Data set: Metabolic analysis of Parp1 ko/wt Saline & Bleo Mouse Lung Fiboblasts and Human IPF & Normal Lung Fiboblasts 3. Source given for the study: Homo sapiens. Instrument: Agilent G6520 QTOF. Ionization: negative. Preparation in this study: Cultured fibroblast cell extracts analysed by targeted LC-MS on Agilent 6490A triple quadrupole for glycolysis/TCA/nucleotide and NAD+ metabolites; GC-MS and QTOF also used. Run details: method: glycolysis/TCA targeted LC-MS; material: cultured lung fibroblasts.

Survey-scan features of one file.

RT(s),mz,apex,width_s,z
1983,347.086,6.5e2,24,-
1984,197.807,5.7e2,21,-
1985,284.266,1.5e3,19,-
1985,347.009,1.0e3,75,-
1985,305.246,8.9e2,16,-
1985,593.977,8.5e2,43,-
1985,357.930,7.9e2,57,-
1985,469.943,7.2e2,18,-
1985,840.004,6.1e2,40,-
1985,1177.236,6.0e2,56,-
1985,969.013,6.0e2,12,-
1985,727.543,5.6e2,18,-
1987,195.906,7.6e2,15,-
1987,329.091,5.6e2,22,-
1988,481.961,6.2e2,38,-
1989,271.158,7.4e2,24,-
1990,417.071,7.9e2,26,-
1990,330.917,7.5e2,59,-
1990,183.002,6.6e2,8,-
1991,281.250,9.9e2,7,-
1991,225.081,5.7e2,10,-
1992,339.028,6.7e2,24,-
1993,171.103,9.7e2,12,-
1994,209.071,6.1e2,15,-
1995,1031.021,8.3e2,12,-
1995,298.999,8.0e2,9,-
1995,286.908,5.8e2,12,-
1996,263.053,1.4e3,48,-
1996,199.171,7.1e2,35,-
1997,1008.002,1.3e3,118,-
1997,174.990,8.4e2,52,-
1997,223.019,7.4e2,10,-
1997,303.230,6.0e2,23,-
1997,305.020,8.2e2,16,-
1997,978.973,6.8e2,13,-
1998,265.148,6.9e2,30,-
1998,276.048,6.2e2,21,-
2000,284.268,1.3e3,7,-
2000,325.014,7.3e2,11,-
2001,269.244,7.4e2,9,-
2001,329.095,6.5e2,8,-
2003,232.920,1.0e3,9,-
2003,150.934,9.6e2,25,-
2004,286.911,6.6e2,64,-
2004,209.934,5.5e2,24,-
2005,113.020,7.8e2,25,-
2005,132.899,7.5e2,46,-
2005,176.895,6.5e2,27,-
2005,92.927,6.2e2,32,-
2006,345.088,1.0e3,62,-
2007,112.985,6.1e2,34,-
2008,183.006,8.1e2,29,-
2010,250.039,6.1e2,11,-
2011,242.175,7.1e2,7,-
2012,176.986,9.4e2,6,-
2012,347.089,6.0e2,18,-
2012,187.098,5.8e2,20,-
2013,116.971,1.2e3,44,-
2013,281.250,1.2e3,12,-
2013,417.068,6.8e2,12,-
2014,171.101,9.2e2,4,-
2014,325.012,8.2e2,7,-
2015,211.065,6.1e2,15,-
2015,449.096,5.8e2,30,-
2017,130.089,6.4e2,88,-
2018,316.061,7.5e2,52,-
2019,935.963,1.2e3,6,-
2019,305.019,1.0e3,34,-
2019,258.917,9.3e2,12,-
2019,603.959,8.7e2,19,-
2019,235.183,8.5e2,11,-
2019,345.010,8.2e2,9,-
2019,387.015,8.2e2,22,-
2019,347.008,7.2e2,20,-
2020,269.247,7.1e2,24,-
2020,858.975,5.9e2,113,-
2020,1010.022,5.7e2,56,-
2021,780.021,9.6e2,10,-
2021,242.173,6.5e2,8,-
2022,312.909,6.8e2,15,-
2022,137.891,6.6e2,17,-
2022,209.067,6.1e2,5,-
2023,271.155,6.7e2,19,-
2023,195.903,5.6e2,11,-
2024,417.073,8.6e2,28,-
2024,286.101,6.4e2,15,-
2024,249.976,6.3e2,27,-
2024,199.172,6.0e2,10,-
2026,1005.008,5.7e2,72,-
2027,225.079,5.9e2,33,-
2028,257.924,6.1e2,15,-
2030,345.086,9.3e2,40,-
2030,1006.976,6.6e2,89,-
2031,176.986,1.1e3,13,-
2031,357.930,8.1e2,47,-
2031,117.016,6.7e2,17,-
2032,281.247,1.1e3,25,-
2032,435.086,8.2e2,20,-
2032,316.059,8.1e2,5,-
2032,299.001,8.1e2,47,-
2032,152.932,5.8e2,29,-
2034,177.040,9.8e2,24,-
2034,211.065,6.3e2,14,-
2034,195.905,5.7e2,5,-
2035,274.050,1.5e3,66,-
2035,92.927,7.7e2,12,-
2036,693.971,1.1e3,67,-
2036,999.013,1.0e3,44,-
2036,151.052,9.8e2,23,-
2036,840.003,8.5e2,7,-
2036,303.228,8.3e2,12,-
2036,481.963,7.9e2,10,-
2036,828.988,7.3e2,87,-
2036,692.974,6.4e2,15,-
2036,1092.136,6.2e2,13,-
2036,1177.236,6.0e2,35,-
2036,924.052,5.6e2,12,-
2036,942.008,5.5e2,9,-
2037,325.014,6.9e2,16,-
2038,984.994,6.5e2,19,-
2040,181.005,5.6e2,12,-
2041,276.050,6.1e2,20,-
2042,330.916,7.5e2,20,-
2042,293.172,5.8e2,6,-
2042,303.233,5.7e2,22,-
2043,171.135,1.4e3,8,-
2043,199.169,8.4e2,61,-
2043,262.061,7.1e2,39,-
2044,113.020,5.5e2,10,-
2046,316.064,7.5e2,18,-
2047,176.043,1.6e3,26,-
2047,116.969,8.9e2,7,-
2047,197.806,6.0e2,39,-
2047,249.975,5.9e2,28,-
2048,180.999,6.0e2,6,-
2049,305.018,9.1e2,16,-
2049,481.964,6.6e2,19,-
2049,469.947,5.7e2,19,-
2050,176.046,1.4e3,7,-
2050,423.090,6.4e2,75,-
2051,225.080,7.8e2,10,-
2051,968.998,7.5e2,60,-
2051,935.957,6.1e2,10,-
2052,150.933,9.2e2,66,-
2052,265.146,6.9e2,13,-
2052,305.248,6.7e2,27,-
2053,171.102,9.9e2,73,-
2053,176.988,9.8e2,34,-
2054,608.103,6.6e2,40,-
2054,332.917,5.6e2,12,-
2055,152.934,5.8e2,19,-
2056,345.090,1.0e3,11,-
2056,209.068,6.6e2,31,-
2057,908.045,1.3e3,13,-
2057,347.008,8.6e2,45,-
2057,174.989,8.4e2,9,-
2057,884.007,7.7e2,97,-
2058,113.021,8.0e2,29,-
2058,387.016,6.8e2,30,-
2058,195.908,6.2e2,7,-
2059,325.012,1.0e3,13,-
2059,316.061,6.7e2,15,-
2060,211.064,6.7e2,12,-
2060,92.927,5.9e2,21,-
2061,269.246,7.3e2,50,-
2061,209.067,7.1e2,15,-
2062,235.178,1.1e3,28,-
2063,608.097,5.5e2,10,-
2064,187.096,6.4e2,12,-
2064,271.154,6.3e2,6,-
2064,994.027,6.2e2,48,-
2065,121.032,1.2e3,82,-
2065,118.969,5.8e2,12,-
2066,435.081,9.1e2,59,-
2066,999.024,6.4e2,7,-
2067,135.891,1.1e3,12,-
2067,262.064,5.8e2,8,-
2068,935.962,9.6e2,9,-
2068,593.974,5.8e2,30,-
2069,305.246,8.0e2,20,-
2069,305.015,7.6e2,17,-
2069,174.991,6.6e2,8,-
2070,417.071,8.8e2,46,-
2070,277.049,8.4e2,20,-
2070,312.907,5.5e2,13,-
2073,316.064,6.2e2,15,-
2074,116.929,7.2e2,10,-
2077,232.925,1.0e3,48,-
2077,130.086,6.4e2,18,-
2079,181.006,6.7e2,12,-
2080,225.076,7.7e2,16,-
2082,299.001,7.9e2,33,-
2082,271.158,6.4e2,8,-
2082,137.891,5.8e2,44,-
2084,152.931,7.6e2,28,-
2086,258.920,1.2e3,69,-
2087,142.019,5.7e2,8,-
2088,982.284,8.5e2,5,-
2088,286.909,6.1e2,12,-
2089,286.103,6.8e2,20,-
2089,423.085,6.1e2,12,-
2089,882.019,6.0e2,12,-
2090,316.060,8.0e2,18,-
